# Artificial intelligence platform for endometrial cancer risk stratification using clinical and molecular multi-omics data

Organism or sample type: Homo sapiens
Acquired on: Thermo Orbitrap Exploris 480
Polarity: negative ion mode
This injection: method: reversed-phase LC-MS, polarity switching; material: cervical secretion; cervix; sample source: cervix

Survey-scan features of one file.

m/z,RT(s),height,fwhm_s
543.401,459,4.6e5,7
227.202,460,1.1e6,5
291.160,460,6.3e5,4
368.976,460,2.7e6,4
307.122,460,9.2e5,3
367.159,460,5.3e5,46
263.129,460,4.0e5,5
412.967,460,4.0e5,4
198.897,460,3.8e5,25
74.025,461,1.3e6,25
269.131,461,4.3e5,4
99.926,462,9.9e5,46
491.184,462,8.1e5,3
116.972,462,3.7e5,38
98.939,462,1.1e6,19
255.631,462,7.4e5,10
342.265,463,9.8e5,4
296.259,463,8.9e5,5
332.236,463,5.1e5,3
267.196,464,1.1e6,3
337.133,464,1.0e6,3
257.176,464,6.8e5,3
341.179,464,5.6e5,18
220.147,464,1.9e6,3
323.186,464,1.1e6,3
277.144,464,9.3e5,5
231.175,464,5.0e5,7
293.212,464,5.0e5,6
298.239,465,6.9e5,3
279.196,465,6.3e5,4
232.171,465,6.3e5,3
335.223,465,5.5e5,7
315.196,465,3.3e5,5
376.226,466,1.9e6,4
309.207,466,1.4e6,5
473.290,466,5.1e5,3
447.275,466,4.7e5,4
482.349,466,4.6e5,9
403.285,466,3.8e5,4
521.275,466,3.4e5,3
